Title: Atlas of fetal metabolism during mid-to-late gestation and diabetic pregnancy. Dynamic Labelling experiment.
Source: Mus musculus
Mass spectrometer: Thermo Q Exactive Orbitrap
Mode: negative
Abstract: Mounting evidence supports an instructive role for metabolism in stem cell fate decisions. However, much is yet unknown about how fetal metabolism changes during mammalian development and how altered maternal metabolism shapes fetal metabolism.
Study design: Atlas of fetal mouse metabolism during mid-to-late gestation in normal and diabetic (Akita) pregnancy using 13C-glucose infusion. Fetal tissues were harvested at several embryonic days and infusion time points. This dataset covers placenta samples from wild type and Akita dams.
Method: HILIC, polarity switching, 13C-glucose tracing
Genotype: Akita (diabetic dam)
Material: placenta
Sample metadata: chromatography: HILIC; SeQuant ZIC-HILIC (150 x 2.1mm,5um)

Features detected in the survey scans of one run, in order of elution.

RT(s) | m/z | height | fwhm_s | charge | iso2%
590 | 202.0707 | 3.7e4 | 17 | - | -
590 | 699.0694 | 3.4e4 | 17 | - | -
590 | 294.0344 | 3.2e4 | 13 | - | -
590 | 297.0817 | 3.2e4 | 13 | - | -
590 | 326.0415 | 3.1e4 | 20 | - | -
590 | 217.0815 | 2.8e4 | 13 | - | -
590 | 693.0634 | 2.7e4 | 17 | - | -
590 | 300.0382 | 2.7e4 | 13 | - | -
590 | 91.9195 | 2.6e4 | 13 | - | -
590 | 610.0536 | 2.4e4 | 13 | - | -
590 | 767.2426 | 2.4e4 | 34 | - | -
590 | 390.9799 | 2.1e4 | 13 | - | -
590 | 386.1802 | 1.9e4 | 34 | - | -
590 | 343.0629 | 1.4e4 | 78 | - | -
590 | 144.0650 | 1.1e4 | 20 | - | -
593 | 275.0872 | 1.3e5 | 13 | - | -
593 | 380.0137 | 6.0e4 | 16 | - | -
593 | 925.2332 | 6.0e4 | 20 | 1 | -
593 | 98.9627 | 6.0e4 | 17 | - | -
593 | 194.9353 | 5.9e4 | 17 | - | -
593 | 97.9579 | 5.4e4 | 17 | - | -
593 | 96.9617 | 4.8e4 | 17 | - | -
593 | 254.9900 | 4.2e4 | 13 | - | -
593 | 308.0466 | 3.7e4 | 17 | - | -
593 | 819.0195 | 3.5e4 | 17 | - | -
593 | 134.9143 | 2.4e4 | 17 | - | -
593 | 155.0444 | 1.9e4 | 16 | - | -
593 | 171.0758 | 1.9e4 | 16 | - | -
593 | 286.0024 | 1.8e4 | 17 | - | -
593 | 114.9566 | 1.5e4 | 461 | - | -
593 | 269.2111 | 1.5e4 | 471 | - | -
593 | 131.0698 | 1.2e4 | 828 | - | -
596 | 158.9329 | 1.8e5 | 23 | - | -
596 | 224.9050 | 1.3e5 | 23 | - | -
596 | 325.5182 | 1.2e5 | 16 | - | -
596 | 652.0432 | 1.1e5 | 16 | - | -
596 | 319.5650 | 1.0e5 | 16 | - | -
596 | 194.9260 | 9.4e4 | 13 | - | -
596 | 260.8722 | 8.2e4 | 10 | - | -
596 | 243.0610 | 5.7e4 | 13 | - | -
596 | 270.9242 | 5.1e4 | 10 | - | -
596 | 238.8901 | 4.8e4 | 17 | - | -
596 | 264.8978 | 4.4e4 | 23 | - | -
596 | 395.0860 | 4.2e4 | 16 | - | -
596 | 238.8995 | 3.7e4 | 23 | - | -
596 | 260.8817 | 3.1e4 | 23 | - | -
596 | 276.5567 | 3.0e4 | 13 | - | -
596 | 300.8646 | 2.3e4 | 13 | - | -
596 | 330.8693 | 2.2e4 | 20 | - | -
596 | 120.9362 | 2.0e4 | 17 | - | -
596 | 136.9898 | 1.8e4 | 81 | - | -
596 | 166.0599 | 1.6e4 | 65 | - | -
600 | 273.0371 | 7.8e4 | 13 | - | -
600 | 175.9971 | 6.9e4 | 13 | - | -
600 | 849.2458 | 5.9e4 | 20 | 1 | -
600 | 247.0558 | 5.0e4 | 20 | - | -
600 | 374.9846 | 4.7e4 | 17 | - | -
600 | 229.0452 | 4.1e4 | 17 | - | -
600 | 258.8928 | 2.1e4 | 20 | - | -
603 | 208.9332 | 9.9e4 | 27 | - | -
603 | 352.0187 | 2.5e4 | 27 | - | -
603 | 173.1280 | 1.4e4 | 13 | - | -
603 | 198.9164 | 1.0e4 | 24 | - | -
606 | 264.9072 | 4.8e4 | 175 | - | -
606 | 929.2953 | 3.6e4 | 30 | 1 | -
606 | 196.9273 | 1.9e4 | 181 | - | -
606 | 220.9171 | 1.8e4 | 171 | - | -
606 | 307.9937 | 1.6e4 | 174 | - | -
606 | 310.9008 | 1.5e4 | 30 | - | -
606 | 216.9270 | 1.4e4 | 34 | - | -
606 | 286.8892 | 1.3e4 | 27 | - | -
606 | 142.9970 | 9.1e3 | 17 | - | -
606 | 207.9355 | 7.5e3 | 14 | - | -
606 | 417.1779 | 7.3e3 | 14 | - | -
610 | 224.9144 | 9.1e4 | 175 | - | -
610 | 166.9735 | 4.1e4 | 20 | - | -
610 | 304.8996 | 3.7e4 | 168 | - | -
610 | 233.9229 | 3.6e4 | 34 | - | -
610 | 198.9351 | 3.0e4 | 164 | - | -
610 | 238.9277 | 1.9e4 | 41 | - | -
610 | 236.9201 | 1.5e4 | 171 | - | -
610 | 246.8967 | 1.4e4 | 20 | - | -
610 | 267.9568 | 1.1e4 | 34 | - | -
610 | 229.9338 | 9.5e3 | 24 | - | -
610 | 322.8831 | 8.6e3 | 24 | - | -
610 | 136.9348 | 8.6e3 | 27 | - | -
610 | 229.9176 | 7.9e3 | 17 | - | -
613 | 196.0271 | 9.8e4 | 17 | - | -
613 | 166.0164 | 8.9e4 | 17 | - | -
613 | 173.9560 | 8.5e4 | 41 | 1 | -
613 | 357.9963 | 6.6e4 | 13 | - | -
613 | 773.1949 | 3.9e4 | 13 | - | -
613 | 234.9201 | 2.2e4 | 34 | - | -
613 | 386.0935 | 1.7e4 | 17 | - | -
613 | 286.0120 | 1.6e4 | 188 | - | -
613 | 300.8836 | 1.4e4 | 78 | - | -
613 | 167.9428 | 1.2e4 | 171 | - | -
613 | 436.8425 | 1.1e4 | 31 | - | -
613 | 467.1056 | 9.1e3 | 20 | - | -
613 | 209.0892 | 8.7e3 | 24 | - | -
617 | 989.3163 | 1.4e5 | 20 | 1 | 14
617 | 275.0163 | 1.3e5 | 17 | - | -
617 | 155.9453 | 5.7e4 | 41 | - | -
617 | 625.1834 | 5.4e4 | 17 | - | -
617 | 156.9426 | 4.1e4 | 37 | - | -
617 | 293.0438 | 3.2e4 | 14 | - | -
617 | 273.0006 | 2.3e4 | 14 | - | -
617 | 296.9981 | 1.5e4 | 14 | - | -
617 | 156.9502 | 1.3e4 | 34 | - | -
617 | 166.0455 | 1.2e4 | 34 | - | -
617 | 307.1498 | 1.2e4 | 41 | - | -
617 | 297.2422 | 8.8e3 | 20 | - | -
617 | 186.0768 | 8.3e3 | 24 | - | -
620 | 626.0489 | 1.8e5 | 14 | 1 | -
620 | 648.0309 | 9.4e4 | 14 | - | -
620 | 302.0317 | 7.3e4 | 14 | 2 | -
620 | 362.0491 | 7.0e4 | 21 | - | -
620 | 670.0127 | 4.6e4 | 14 | - | -
620 | 220.5035 | 3.2e4 | 14 | - | -
620 | 691.9946 | 2.1e4 | 14 | - | -
620 | 545.1698 | 1.6e4 | 24 | - | -
620 | 520.0877 | 1.5e4 | 14 | - | -
623 | 463.9966 | 6.5e4 | 17 | - | -
623 | 526.9224 | 5.1e4 | 17 | - | -
623 | 485.9788 | 3.6e4 | 14 | - | -
623 | 323.0271 | 2.3e4 | 21 | - | -
623 | 507.9599 | 2.2e4 | 14 | - | -
623 | 145.0501 | 2.1e4 | 31 | - | -
623 | 240.8883 | 1.6e4 | 211 | - | -
623 | 140.0450 | 8.1e3 | 31 | - | -
623 | 260.1281 | 7.4e3 | 20 | - | -
627 | 290.9665 | 1.8e5 | 17 | - | -
627 | 85.0280 | 1.7e5 | 31 | - | -
627 | 402.9930 | 1.2e5 | 17 | - | -
627 | 504.9410 | 7.9e4 | 17 | - | -
627 | 210.9999 | 7.7e4 | 17 | - | -
627 | 308.9771 | 4.6e4 | 21 | - | -
630 | 189.0391 | 3.2e4 | 14 | - | -
630 | 548.1315 | 1.2e4 | 24 | - | -
634 | 546.0727 | 8.9e4 | 14 | - | -
634 | 346.0541 | 8.9e4 | 21 | - | -
634 | 304.0595 | 5.2e4 | 17 | - | -
634 | 162.8918 | 5.2e4 | 37 | - | -
634 | 160.8910 | 3.9e4 | 37 | - | -
634 | 557.0636 | 3.7e4 | 14 | - | -
634 | 621.0347 | 2.7e4 | 14 | - | -
634 | 546.5741 | 2.6e4 | 14 | - | -
634 | 158.8915 | 2.2e4 | 33 | - | -
634 | 166.0599 | 2.1e4 | 47 | - | -
634 | 537.1411 | 1.6e4 | 24 | - | -
634 | 575.1797 | 1.6e4 | 17 | - | -
634 | 199.1325 | 1.3e4 | 613 | - | -
634 | 229.0105 | 1.1e4 | 28 | - | -
634 | 136.0388 | 1.0e4 | 254 | - | -
634 | 200.1722 | 9.4e3 | 41 | - | -
634 | 100.0024 | 8.0e3 | 34 | - | -
637 | 332.9589 | 6.7e4 | 17 | - | -
637 | 156.8932 | 3.7e4 | 33 | - | -
637 | 159.8923 | 3.4e4 | 37 | - | -
637 | 310.9771 | 3.3e4 | 14 | - | -
637 | 164.8938 | 2.5e4 | 33 | - | -
637 | 191.0475 | 2.3e4 | 14 | - | -
637 | 221.1169 | 1.1e4 | 452 | - | -
637 | 103.0385 | 1.1e4 | 54 | - | -
637 | 221.0805 | 1.0e4 | 360 | - | -
637 | 135.0548 | 1.0e4 | 55 | - | -
637 | 108.0187 | 9.5e3 | 58 | - | -
641 | 481.9750 | 1.5e5 | 14 | - | -
641 | 147.0283 | 1.3e5 | 20 | - | -
641 | 175.0232 | 1.3e5 | 20 | - | -
641 | 405.0267 | 1.2e5 | 14 | - | -
641 | 340.9461 | 1.1e5 | 17 | - | -
641 | 274.9750 | 9.6e4 | 17 | - | -
641 | 293.9959 | 9.2e4 | 17 | - | -
641 | 230.9849 | 8.8e4 | 17 | - | -
641 | 130.9970 | 6.8e4 | 17 | - | -
641 | 157.0126 | 6.6e4 | 20 | - | -
641 | 372.9688 | 6.5e4 | 14 | - | -
641 | 217.0148 | 6.1e4 | 17 | - | -
641 | 169.0101 | 5.9e4 | 17 | - | -
641 | 154.9970 | 5.3e4 | 14 | - | -
641 | 380.9388 | 4.9e4 | 17 | - | -
641 | 354.9408 | 4.3e4 | 17 | - | -
641 | 376.9228 | 4.0e4 | 14 | - | -
641 | 148.9816 | 3.9e4 | 14 | - | -
641 | 250.9563 | 3.5e4 | 14 | - | -
641 | 446.9101 | 3.1e4 | 17 | - | -
641 | 402.0092 | 2.8e4 | 14 | - | -
641 | 177.0905 | 1.1e4 | 544 | - | -
641 | 137.0228 | 9.8e3 | 54 | - | -
644 | 205.0336 | 2.5e4 | 17 | - | -
644 | 338.0033 | 1.8e4 | 27 | - | -
644 | 150.0003 | 9.2e3 | 554 | - | -
647 | 259.0213 | 1.5e5 | 16 | - | -
647 | 286.0669 | 7.4e4 | 13 | - | -
647 | 241.0105 | 4.0e4 | 20 | - | -
647 | 131.0347 | 1.3e4 | 96 | - | -
647 | 186.0768 | 1.1e4 | 13 | - | -
647 | 138.0544 | 1.1e4 | 282 | - | -
647 | 125.0592 | 8.4e3 | 34 | - | -
647 | 177.0767 | 8.4e3 | 34 | - | -
651 | 260.8912 | 1.4e5 | 16 | - | -
651 | 740.1844 | 1.3e5 | 16 | - | -
651 | 304.0773 | 1.2e5 | 16 | - | -
651 | 168.9892 | 1.2e5 | 16 | - | -
651 | 238.9091 | 8.6e4 | 20 | - | -
651 | 369.5881 | 7.2e4 | 13 | - | -
651 | 240.8695 | 7.0e4 | 23 | - | -
651 | 358.0528 | 5.8e4 | 13 | - | -
651 | 354.8939 | 5.3e4 | 16 | - | -
651 | 382.9509 | 5.0e4 | 16 | - | -
651 | 238.8687 | 4.5e4 | 23 | - | -
651 | 237.8698 | 4.2e4 | 23 | - | -
651 | 220.8984 | 4.2e4 | 20 | - | -
651 | 234.8708 | 3.5e4 | 27 | - | -
651 | 132.9218 | 3.2e4 | 373 | - | -
651 | 138.9785 | 3.0e4 | 13 | - | -
651 | 239.8700 | 2.9e4 | 23 | - | -
651 | 480.9282 | 2.9e4 | 13 | - | -
651 | 398.9535 | 2.8e4 | 13 | - | -
651 | 448.8966 | 2.8e4 | 13 | - | -
651 | 376.9428 | 2.7e4 | 13 | - | -
651 | 438.9461 | 2.7e4 | 13 | - | -
651 | 332.9120 | 2.5e4 | 13 | - | -
651 | 370.8706 | 2.4e4 | 161 | - | -
651 | 242.8716 | 2.3e4 | 41 | - | -
651 | 161.8925 | 2.1e4 | 37 | - | -
651 | 426.9145 | 2.1e4 | 13 | - | -
651 | 236.8688 | 2.1e4 | 44 | - | -
651 | 615.0894 | 1.9e4 | 20 | - | -
651 | 276.8651 | 1.8e4 | 16 | - | -
651 | 310.9303 | 1.6e4 | 13 | - | -
651 | 139.9739 | 1.3e4 | 520 | - | -
651 | 224.0816 | 1.1e4 | 492 | - | -
651 | 88.9865 | 8.4e3 | 24 | - | -
654 | 124.0058 | 1.8e5 | 23 | - | -
654 | 166.9735 | 5.6e4 | 24 | - | -
654 | 286.9328 | 3.6e4 | 27 | - | -
654 | 145.0501 | 2.7e4 | 51 | - | -
654 | 554.0842 | 2.3e4 | 13 | - | -
654 | 308.9148 | 2.0e4 | 20 | - | -
654 | 145.0126 | 1.3e4 | 27 | - | -
657 | 115.9191 | 6.1e4 | 390 | - | -
657 | 194.9118 | 1.7e4 | 82 | - | -
657 | 330.8963 | 1.2e4 | 20 | - | -
657 | 127.0385 | 8.9e3 | 48 | - | -
660 | 737.2329 | 2.4e4 | 17 | 2 | -
660 | 282.9097 | 1.5e4 | 400 | - | -
660 | 293.8975 | 1.4e4 | 292 | - | -
660 | 322.8836 | 1.2e4 | 114 | - | -
660 | 330.8788 | 1.1e4 | 161 | - | -
660 | 218.9094 | 9.4e3 | 113 | - | -
660 | 183.1011 | 8.7e3 | 61 | - | -
660 | 386.8452 | 7.6e3 | 27 | - | -
664 | 201.1342 | 1.4e5 | 21 | - | -
664 | 368.9975 | 1.4e5 | 14 | - | -
664 | 390.9797 | 2.6e4 | 17 | - | -
664 | 286.8892 | 1.3e4 | 79 | - | -
664 | 267.9570 | 9.3e3 | 21 | - | -
664 | 320.8732 | 8.9e3 | 21 | - | -
667 | 258.9022 | 2.0e4 | 171 | - | -
667 | 116.9226 | 1.6e4 | 27 | - | -
667 | 426.8576 | 1.5e4 | 165 | - | -
667 | 166.0454 | 1.3e4 | 48 | - | -
671 | 484.0465 | 7.4e4 | 14 | - | -
671 | 818.2589 | 3.5e4 | 21 | 2 | -
671 | 436.8422 | 1.3e4 | 86 | - | -
671 | 360.8679 | 9.8e3 | 35 | - | -
674 | 360.8863 | 3.0e4 | 400 | - | -
674 | 286.9107 | 2.2e4 | 55 | - | -
674 | 180.9246 | 1.4e4 | 52 | - | -
674 | 216.1340 | 1.3e4 | 14 | - | -
674 | 422.8414 | 1.1e4 | 93 | - | -
678 | 432.9687 | 8.4e4 | 14 | - | -
678 | 638.0278 | 6.9e4 | 17 | - | -
678 | 318.5103 | 5.2e4 | 14 | - | -
678 | 204.0321 | 2.7e4 | 17 | - | -
678 | 248.0221 | 1.8e4 | 21 | - | -
678 | 211.1052 | 1.4e4 | 21 | - | -
678 | 145.9819 | 1.3e4 | 336 | - | -
678 | 161.0915 | 1.2e4 | 21 | - | -
678 | 116.9317 | 1.2e4 | 85 | - | -
678 | 284.8660 | 8.4e3 | 17 | - | -
678 | 211.1325 | 7.3e3 | 83 | - | -
681 | 131.0810 | 8.0e4 | 28 | - | -
681 | 402.9930 | 6.6e4 | 17 | - | -
681 | 601.0062 | 6.2e4 | 14 | - | -
681 | 189.1230 | 5.3e4 | 17 | - | -
681 | 622.9880 | 4.9e4 | 14 | - | -
681 | 136.8900 | 3.4e4 | 31 | - | -
681 | 270.8875 | 2.0e4 | 51 | - | -
681 | 323.0272 | 1.7e4 | 14 | - | -
685 | 192.9099 | 1.3e5 | 51 | - | -
685 | 114.9325 | 1.3e5 | 51 | - | -
685 | 196.9019 | 1.0e5 | 51 | - | -
685 | 497.0630 | 1.0e5 | 14 | - | -
685 | 134.8930 | 9.7e4 | 35 | - | -
685 | 273.8819 | 8.9e4 | 51 | - | -
685 | 118.9253 | 6.9e4 | 51 | - | -
685 | 350.8588 | 5.3e4 | 48 | 1 | -
685 | 176.8938 | 5.1e4 | 54 | - | -
685 | 99.9242 | 5.0e4 | 54 | - | -
685 | 442.0149 | 4.8e4 | 14 | - | -
685 | 543.9629 | 4.7e4 | 18 | - | -
685 | 274.8795 | 3.8e4 | 51 | - | -
685 | 899.2850 | 3.0e4 | 17 | 2 | -
685 | 178.9015 | 2.4e4 | 54 | - | -
685 | 138.9088 | 2.0e4 | 54 | - | -
685 | 244.8736 | 1.8e4 | 45 | - | -
685 | 177.9016 | 1.7e4 | 55 | - | -
685 | 246.8967 | 1.7e4 | 48 | - | -
685 | 156.9195 | 1.4e4 | 110 | - | -
685 | 135.8931 | 1.3e4 | 24 | - | -
685 | 297.9158 | 1.2e4 | 372 | - | -
688 | 136.9414 | 3.0e4 | 120 | - | -
688 | 122.0343 | 2.1e4 | 163 | - | -
688 | 246.0560 | 1.2e4 | 38 | - | -
688 | 335.8995 | 1.2e4 | 114 | - | -
688 | 96.9911 | 1.0e4 | 397 | - | -
688 | 305.2144 | 8.2e3 | 38 | - | -
692 | 259.0213 | 1.5e5 | 14 | - | -
692 | 360.9690 | 1.4e5 | 14 | - | -
692 | 168.9892 | 8.3e4 | 14 | - | -
692 | 382.9508 | 5.7e4 | 14 | - | -
692 | 208.9331 | 4.4e4 | 51 | - | -
692 | 210.9301 | 2.2e4 | 48 | - | -
692 | 237.0979 | 1.8e4 | 17 | - | -
692 | 980.3100 | 1.5e4 | 21 | 2 | -
692 | 288.9078 | 1.0e4 | 35 | - | -
692 | 109.0279 | 9.0e3 | 48 | - | -
692 | 194.0808 | 8.4e3 | 28 | - | -
695 | 222.9253 | 8.6e3 | 38 | - | -
699 | 298.8945 | 1.0e4 | 113 | - | -
699 | 320.8732 | 1.0e4 | 72 | - | -
702 | 110.9383 | 1.3e4 | 106 | - | -
702 | 348.8811 | 7.5e3 | 45 | - | -
702 | 226.1072 | 7.3e3 | 20 | - | -
705 | 128.0700 | 4.6e4 | 17 | - | -
705 | 187.1437 | 3.4e4 | 17 | - | -
705 | 131.0344 | 1.5e4 | 66 | - | -
705 | 368.8818 | 9.8e3 | 110 | - | -
705 | 788.2481 | 9.3e3 | 14 | - | -
705 | 267.9569 | 7.7e3 | 21 | - | -
705 | 115.0497 | 7.3e3 | 31 | - | -
705 | 158.9329 | 6.7e3 | 31 | - | -
705 | 140.9846 | 6.0e3 | 20 | - | -
709 | 347.9860 | 1.3e4 | 168 | - | -
709 | 197.9015 | 1.0e4 | 31 | - | -
709 | 286.9239 | 9.8e3 | 100 | - | -
709 | 384.8568 | 8.7e3 | 45 | - | -
709 | 116.0239 | 8.3e3 | 34 | - | -
709 | 116.0782 | 7.5e3 | 20 | - | -
712 | 346.0541 | 6.1e4 | 20 | - | -
712 | 286.0590 | 4.9e4 | 20 | - | -
712 | 145.0602 | 4.5e4 | 20 | - | -
712 | 116.9226 | 1.5e4 | 52 | - | -
712 | 135.0282 | 1.3e4 | 34 | - | -
712 | 116.9235 | 9.0e3 | 35 | - | -
712 | 216.9204 | 8.8e3 | 48 | - | -
712 | 386.8450 | 8.6e3 | 45 | - | -
715 | 294.9023 | 1.4e5 | 174 | - | -
715 | 244.9045 | 1.0e5 | 400 | - | -
715 | 350.8687 | 4.7e4 | 124 | - | -
715 | 116.9579 | 4.1e4 | 990 | - | -
715 | 483.9449 | 2.3e4 | 124 | - | -
715 | 440.8584 | 1.9e4 | 120 | - | -
715 | 166.0456 | 1.5e4 | 140 | - | -
715 | 116.9326 | 1.3e4 | 62 | - | -
715 | 279.9054 | 1.3e4 | 454 | - | -
715 | 589.9085 | 1.2e4 | 110 | - | -
715 | 220.8858 | 1.0e4 | 295 | - | -
715 | 442.8320 | 9.1e3 | 100 | - | -
715 | 95.9841 | 8.8e3 | 100 | - | -
715 | 182.9298 | 7.6e3 | 17 | - | -
715 | 299.9120 | 7.6e3 | 31 | - | -
719 | 334.8947 | 1.4e5 | 171 | - | -
719 | 310.8762 | 7.5e4 | 127 | - | -
719 | 144.9738 | 3.3e4 | 117 | - | -
719 | 166.0602 | 2.3e4 | 143 | - | -
719 | 420.8530 | 2.2e4 | 127 | - | -
719 | 460.8451 | 2.0e4 | 134 | - | -
719 | 122.0341 | 1.7e4 | 48 | - | -
719 | 116.9318 | 1.4e4 | 66 | - | -
719 | 393.9548 | 1.3e4 | 373 | - | -
719 | 359.8899 | 1.1e4 | 141 | - | -
719 | 194.8964 | 1.1e4 | 21 | - | -
719 | 206.9100 | 1.0e4 | 126 | - | -
719 | 172.9910 | 7.7e3 | 48 | - | -
719 | 284.8661 | 7.5e3 | 28 | - | -
723 | 204.9118 | 1.1e5 | 452 | - | -
723 | 400.8662 | 7.0e4 | 130 | - | -
723 | 165.0177 | 5.5e4 | 45 | - | -
723 | 268.9233 | 5.4e4 | 175 | - | -
723 | 417.9736 | 3.4e4 | 124 | - | -
723 | 380.8606 | 1.8e4 | 147 | - | -
723 | 398.8710 | 1.1e4 | 124 | - | -
723 | 246.9028 | 8.6e3 | 42 | - | -
723 | 300.9020 | 7.9e3 | 73 | - | -
726 | 312.9129 | 6.0e4 | 175 | - | -
726 | 277.9234 | 5.8e4 | 137 | - | -
